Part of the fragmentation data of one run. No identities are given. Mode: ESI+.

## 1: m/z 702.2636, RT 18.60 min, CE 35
Strong (> 25 %): 410.134	582.409

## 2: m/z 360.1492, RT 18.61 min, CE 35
Strong (> 25 %): 342.873 | Medium (5–25 %): 324.907 | Weak (≤ 5 %): 288.153	324.210

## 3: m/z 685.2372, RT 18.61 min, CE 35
Strong (> 25 %): 325.116	342.765	344.334	435.025	493.767	639.962	667.911 | Medium (5–25 %): 431.224	543.848	649.464	650.139

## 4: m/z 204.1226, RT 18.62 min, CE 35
Strong (> 25 %): 84.919	144.864 | Weak (≤ 5 %): 113.990	126.088	185.965

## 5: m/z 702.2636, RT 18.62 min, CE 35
Strong (> 25 %): 505.364

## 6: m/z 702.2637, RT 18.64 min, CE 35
Strong (> 25 %): 539.788	582.054	639.715

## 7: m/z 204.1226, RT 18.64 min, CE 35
Strong (> 25 %): 84.934	144.921 | Medium (5–25 %): 59.979 | Weak (≤ 5 %): 113.968	167.897	185.952

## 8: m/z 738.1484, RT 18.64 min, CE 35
Strong (> 25 %): 456.112 | Medium (5–25 %): 396.144	438.067	679.037	719.969 | Weak (≤ 5 %): 336.868	379.110	566.593	567.286	576.192	618.336	619.134	623.506	708.085

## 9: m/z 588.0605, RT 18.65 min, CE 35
Strong (> 25 %): 544.215 | Medium (5–25 %): 335.809	395.145	570.108 | Weak (≤ 5 %): 276.000	330.136	380.401	396.032	397.920	468.239	481.840	541.717

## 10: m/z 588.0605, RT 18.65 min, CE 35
Strong (> 25 %): 276.937	336.873	396.977 | Medium (5–25 %): 331.019	348.995	379.134	427.125	529.216	571.103 | Weak (≤ 5 %): 258.934	318.842	409.153	545.082	553.244

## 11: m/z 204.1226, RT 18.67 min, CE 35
Strong (> 25 %): 144.902 | Weak (≤ 5 %): 167.913	185.813

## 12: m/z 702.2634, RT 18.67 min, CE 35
Strong (> 25 %): 360.191	389.547	624.270

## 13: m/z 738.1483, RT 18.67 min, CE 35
Strong (> 25 %): 456.172	720.281 | Medium (5–25 %): 367.270	379.258	396.037	438.203	486.115	618.212	679.104	690.275	702.321 | Weak (≤ 5 %): 234.077	619.032	678.369

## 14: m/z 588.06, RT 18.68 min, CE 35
Strong (> 25 %): 544.140 | Medium (5–25 %): 274.974	276.066	330.868	334.988	335.927	376.801	395.019	396.115	398.018	528.228 | Weak (≤ 5 %): 466.982	481.689	568.483

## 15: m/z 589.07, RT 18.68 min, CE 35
Strong (> 25 %): 276.997	336.850	397.069 | Medium (5–25 %): 331.013	427.122	529.049	571.145 | Weak (≤ 5 %): 228.915	319.033	349.077	379.087	469.028	545.145	552.992

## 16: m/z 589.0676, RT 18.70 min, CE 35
Strong (> 25 %): 276.967	336.912	397.011 | Medium (5–25 %): 330.973	349.019	378.962	427.181	529.120	571.160 | Weak (≤ 5 %): 228.829	306.973	318.992	469.058	553.115

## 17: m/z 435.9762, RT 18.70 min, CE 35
Strong (> 25 %): 393.986 | Weak (≤ 5 %): 347.907	419.934

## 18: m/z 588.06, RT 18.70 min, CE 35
Strong (> 25 %): 275.026	276.007	394.998	396.046	544.158 | Medium (5–25 %): 217.954	287.024	334.895	336.181	346.691	425.018	426.185	569.319	570.055

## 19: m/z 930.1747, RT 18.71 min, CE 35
Strong (> 25 %): 589.393	738.818 | Medium (5–25 %): 292.239	763.217

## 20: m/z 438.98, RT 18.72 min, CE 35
Strong (> 25 %): 420.951 | Medium (5–25 %): 332.970	376.969	394.080	395.056	403.007 | Weak (≤ 5 %): 305.044	314.926

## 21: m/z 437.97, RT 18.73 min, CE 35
Strong (> 25 %): 393.984 | Weak (≤ 5 %): 347.999	420.108

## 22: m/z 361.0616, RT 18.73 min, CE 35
Strong (> 25 %): 168.976

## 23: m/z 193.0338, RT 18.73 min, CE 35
Strong (> 25 %): 174.846 | Medium (5–25 %): 146.906

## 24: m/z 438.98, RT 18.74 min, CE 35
Strong (> 25 %): 395.080	420.937 | Medium (5–25 %): 333.028	394.004	402.992 | Weak (≤ 5 %): 304.963	315.025	335.010	348.915	377.057

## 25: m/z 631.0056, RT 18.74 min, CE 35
Strong (> 25 %): 439.008 | Medium (5–25 %): 421.106	573.795	613.400 | Weak (≤ 5 %): 277.231	366.264	419.511	506.838	574.550

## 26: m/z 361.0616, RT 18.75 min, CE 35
Strong (> 25 %): 168.942

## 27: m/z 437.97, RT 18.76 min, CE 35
Strong (> 25 %): 394.051 | Weak (≤ 5 %): 348.018

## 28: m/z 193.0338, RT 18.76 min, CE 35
Strong (> 25 %): 174.853 | Weak (≤ 5 %): 146.913

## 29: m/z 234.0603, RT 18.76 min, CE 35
Strong (> 25 %): 136.150	187.883	216.160 | Medium (5–25 %): 147.120	170.100	170.918	174.079	190.976	198.128	203.957	205.169	206.125	217.222 | Weak (≤ 5 %): 180.199

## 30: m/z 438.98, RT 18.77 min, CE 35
Strong (> 25 %): 394.048	395.072	420.953 | Medium (5–25 %): 333.029	403.017 | Weak (≤ 5 %): 305.054	315.006	335.038	348.851	376.963

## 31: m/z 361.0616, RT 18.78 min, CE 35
Strong (> 25 %): 168.963

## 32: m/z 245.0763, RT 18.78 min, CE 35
Strong (> 25 %): 112.939 | Weak (≤ 5 %): 132.997	227.067

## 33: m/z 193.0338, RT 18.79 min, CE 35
Strong (> 25 %): 174.903 | Medium (5–25 %): 146.887

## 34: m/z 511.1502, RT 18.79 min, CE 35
Strong (> 25 %): 186.890	429.218	470.750	493.376	502.336	503.301 | Medium (5–25 %): 216.262	471.416	476.295

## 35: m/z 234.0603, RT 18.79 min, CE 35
Strong (> 25 %): 198.101	216.162 | Medium (5–25 %): 136.141	151.144	174.225	175.101	185.938	188.144	192.233	218.234 | Weak (≤ 5 %): 175.795	187.215

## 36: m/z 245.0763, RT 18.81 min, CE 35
Strong (> 25 %): 113.003 | Weak (≤ 5 %): 132.946	227.186

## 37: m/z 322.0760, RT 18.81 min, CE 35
Strong (> 25 %): 285.926	303.971 | Medium (5–25 %): 276.101 | Weak (≤ 5 %): 258.048

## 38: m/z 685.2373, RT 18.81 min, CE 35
Strong (> 25 %): 362.050	379.203	421.482	486.676	493.135	548.085	577.506	589.238	640.217	640.921	666.962 | Medium (5–25 %): 494.103	627.499	649.074

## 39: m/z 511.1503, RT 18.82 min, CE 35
Strong (> 25 %): 271.816	327.395	468.307	491.572	493.661

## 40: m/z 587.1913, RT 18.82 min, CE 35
Strong (> 25 %): 335.021	395.103 | Medium (5–25 %): 227.005	274.968	329.019	347.025	444.209	490.869	569.264 | Weak (≤ 5 %): 238.969	317.015	377.040	398.143	438.812

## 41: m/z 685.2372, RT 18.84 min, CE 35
Strong (> 25 %): 342.764	504.882	641.103	648.553	649.179	666.455	667.099 | Medium (5–25 %): 358.025	384.677	493.018	579.027 | Weak (≤ 5 %): 449.475	486.780

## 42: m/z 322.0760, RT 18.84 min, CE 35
Strong (> 25 %): 285.994	303.987 | Medium (5–25 %): 276.145 | Weak (≤ 5 %): 258.003

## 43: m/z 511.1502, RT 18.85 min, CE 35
Strong (> 25 %): 343.030	453.954	471.950	493.495	503.224 | Medium (5–25 %): 294.307	373.110

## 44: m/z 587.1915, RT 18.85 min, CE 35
Strong (> 25 %): 275.003	395.074 | Medium (5–25 %): 329.073	334.803	365.317	526.724	568.437	569.183 | Weak (≤ 5 %): 286.807	310.167	347.019	464.490	543.226	550.973

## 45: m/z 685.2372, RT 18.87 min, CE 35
Strong (> 25 %): 343.148	487.041	491.047	505.069	639.366	666.891 | Medium (5–25 %): 288.928	485.884	491.789

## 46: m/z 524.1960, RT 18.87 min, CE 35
Strong (> 25 %): 182.011 | Medium (5–25 %): 162.903	165.039	325.028	342.891	482.353 | Weak (≤ 5 %): 146.965	288.299	324.334	402.913

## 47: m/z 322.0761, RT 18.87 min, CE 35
Strong (> 25 %): 286.019	303.980 | Medium (5–25 %): 276.035 | Weak (≤ 5 %): 258.045

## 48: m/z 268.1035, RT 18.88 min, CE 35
Strong (> 25 %): 136.028

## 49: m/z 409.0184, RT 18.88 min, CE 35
Strong (> 25 %): 391.023 | Medium (5–25 %): 318.968	346.997	362.958 | Weak (≤ 5 %): 274.999	329.189	344.922	373.079

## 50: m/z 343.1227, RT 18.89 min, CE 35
Strong (> 25 %): 325.046 | Medium (5–25 %): 162.910	324.392 | Weak (≤ 5 %): 145.058	180.917	270.976	289.049	290.328	306.750

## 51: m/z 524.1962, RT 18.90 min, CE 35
Strong (> 25 %): 182.097 | Medium (5–25 %): 162.873	165.012	325.021	342.977 | Weak (≤ 5 %): 306.869	398.041	505.998

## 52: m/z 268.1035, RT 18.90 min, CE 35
Strong (> 25 %): 135.915

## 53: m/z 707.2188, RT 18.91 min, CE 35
Strong (> 25 %): 365.253 | Weak (≤ 5 %): 671.074

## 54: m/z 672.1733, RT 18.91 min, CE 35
Strong (> 25 %): 330.213 | Medium (5–25 %): 312.063

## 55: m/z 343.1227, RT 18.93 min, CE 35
Strong (> 25 %): 324.876 | Medium (5–25 %): 163.013	180.875 | Weak (≤ 5 %): 228.166	244.262	288.958	306.137	306.794	312.755

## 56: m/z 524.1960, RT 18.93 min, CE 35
Strong (> 25 %): 182.036 | Medium (5–25 %): 162.957	165.003	325.106	342.995 | Weak (≤ 5 %): 180.942	270.989	306.848	324.332	344.216	506.071

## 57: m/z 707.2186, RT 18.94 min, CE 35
Strong (> 25 %): 365.128

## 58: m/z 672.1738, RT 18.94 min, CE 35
Strong (> 25 %): 330.189 | Medium (5–25 %): 312.163 | Weak (≤ 5 %): 573.993

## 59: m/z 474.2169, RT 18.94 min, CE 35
Strong (> 25 %): 162.846	324.903	343.012 | Medium (5–25 %): 144.813	288.968	306.765	324.262	342.396 | Weak (≤ 5 %): 180.161	180.843	217.076	271.046	351.740	455.978

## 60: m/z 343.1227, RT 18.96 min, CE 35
Strong (> 25 %): 324.888 | Medium (5–25 %): 162.896	306.773 | Weak (≤ 5 %): 126.881	145.026	271.135	289.004	297.366	325.772

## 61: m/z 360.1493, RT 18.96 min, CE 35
Strong (> 25 %): 342.967 | Medium (5–25 %): 324.846 | Weak (≤ 5 %): 132.008	306.299

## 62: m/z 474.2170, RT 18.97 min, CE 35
Strong (> 25 %): 162.935	324.948	342.901 | Weak (≤ 5 %): 144.871	180.043	180.814	271.063	288.299	288.912	456.129

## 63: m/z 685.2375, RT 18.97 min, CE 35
Strong (> 25 %): 325.298	326.149	365.297	428.835	450.064	493.958	596.266	631.883	649.772 | Medium (5–25 %): 343.259	495.036	505.811	566.177	588.302

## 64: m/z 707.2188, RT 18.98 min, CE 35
Strong (> 25 %): 365.279

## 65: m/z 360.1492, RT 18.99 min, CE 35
Strong (> 25 %): 342.890 | Medium (5–25 %): 324.733

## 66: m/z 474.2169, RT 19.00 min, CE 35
Strong (> 25 %): 162.889	324.879	342.876 | Medium (5–25 %): 288.850 | Weak (≤ 5 %): 144.888	270.979	307.164	323.756	455.818	456.457	461.680

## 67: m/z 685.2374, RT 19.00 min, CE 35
Strong (> 25 %): 343.032	344.238	365.352	397.138	434.973	449.989	494.110	587.992	667.535 | Medium (5–25 %): 578.324	649.565	668.186

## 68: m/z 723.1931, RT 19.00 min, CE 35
Strong (> 25 %): 381.066 | Medium (5–25 %): 659.073	686.957	690.157	705.341

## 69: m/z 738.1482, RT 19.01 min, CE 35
Strong (> 25 %): 456.199 | Medium (5–25 %): 588.916	618.966	679.067	719.856 | Weak (≤ 5 %): 276.268	325.957	330.855	336.959	396.265	396.876	512.153	540.084	576.103

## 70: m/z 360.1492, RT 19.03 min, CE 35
Strong (> 25 %): 342.887 | Medium (5–25 %): 324.906 | Weak (≤ 5 %): 180.791	285.159

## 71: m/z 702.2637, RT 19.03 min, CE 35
Strong (> 25 %): 528.489	666.289	684.294 | Medium (5–25 %): 494.336	539.328

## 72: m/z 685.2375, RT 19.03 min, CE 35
Strong (> 25 %): 242.968	342.711	365.380	386.027	487.206	505.002	544.483	641.731	668.165 | Medium (5–25 %): 493.985

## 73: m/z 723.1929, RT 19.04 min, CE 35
Strong (> 25 %): 251.217	381.194 | Medium (5–25 %): 270.808	453.439

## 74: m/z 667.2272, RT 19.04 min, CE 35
Strong (> 25 %): 325.163	342.909	475.852	486.787	572.004	648.812 | Medium (5–25 %): 323.136	464.354	600.743	607.047	661.521

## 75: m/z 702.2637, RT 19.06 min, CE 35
Strong (> 25 %): 483.562

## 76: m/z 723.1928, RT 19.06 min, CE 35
Strong (> 25 %): 381.317	451.673

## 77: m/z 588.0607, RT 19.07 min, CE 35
Strong (> 25 %): 395.434	425.990	468.049	482.073	541.584	544.088	569.275	570.216 | Medium (5–25 %): 209.229	317.155	334.738	335.655	414.715	528.169

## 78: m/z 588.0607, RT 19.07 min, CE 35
Strong (> 25 %): 277.011	336.748	397.021	571.070 | Medium (5–25 %): 319.031	330.837	348.951	379.146	427.161	469.195	529.018	545.049 | Weak (≤ 5 %): 288.856	553.108

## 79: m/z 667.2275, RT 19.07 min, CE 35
Strong (> 25 %): 469.619	648.982 | Medium (5–25 %): 431.128

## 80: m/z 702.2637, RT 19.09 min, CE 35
Strong (> 25 %): 381.243	509.141	684.575 | Medium (5–25 %): 468.119

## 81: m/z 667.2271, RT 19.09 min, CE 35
Strong (> 25 %): 325.037	504.899 | Medium (5–25 %): 324.367	365.003	648.850

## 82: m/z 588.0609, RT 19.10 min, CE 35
Strong (> 25 %): 275.969	335.886	544.212 | Medium (5–25 %): 227.062	346.708	361.973	368.378	390.453	395.307	396.131	398.049	496.148	570.124	578.659

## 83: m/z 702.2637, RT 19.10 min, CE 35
Strong (> 25 %): 447.969	685.921

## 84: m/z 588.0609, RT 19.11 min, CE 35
Strong (> 25 %): 277.053	336.879	397.055 | Medium (5–25 %): 331.028	348.932	427.186	529.168	553.041	571.075 | Weak (≤ 5 %): 198.983	319.121	379.112	469.054	544.848

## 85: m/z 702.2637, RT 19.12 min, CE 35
Strong (> 25 %): 515.351	642.897

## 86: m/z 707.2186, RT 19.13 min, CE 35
Strong (> 25 %): 365.231	366.323 | Weak (≤ 5 %): 262.036	387.073

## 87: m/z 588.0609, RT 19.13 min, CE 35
Strong (> 25 %): 277.006	336.916	397.062 | Medium (5–25 %): 319.000	330.992	348.963	528.978	570.974 | Weak (≤ 5 %): 199.065	259.109	289.312	306.959	379.100	553.205

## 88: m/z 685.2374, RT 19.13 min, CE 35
Strong (> 25 %): 430.958	489.065	494.945	588.815	651.153	667.170	669.032 | Medium (5–25 %): 641.000

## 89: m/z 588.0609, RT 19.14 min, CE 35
Strong (> 25 %): 544.018 | Medium (5–25 %): 276.340	335.906	395.150	396.212	468.295	490.336	526.147	528.404	529.151	541.597	552.228	570.059 | Weak (≤ 5 %): 426.336

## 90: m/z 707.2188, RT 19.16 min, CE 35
Strong (> 25 %): 365.196	366.271 | Weak (≤ 5 %): 395.909

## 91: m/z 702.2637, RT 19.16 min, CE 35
Strong (> 25 %): 409.142

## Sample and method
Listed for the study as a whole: food metagenome, blank sample
MS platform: LTQ-FT (Thermo Fisher Scientific)
Run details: food: Liquid milk; organism: food metagenome
Project: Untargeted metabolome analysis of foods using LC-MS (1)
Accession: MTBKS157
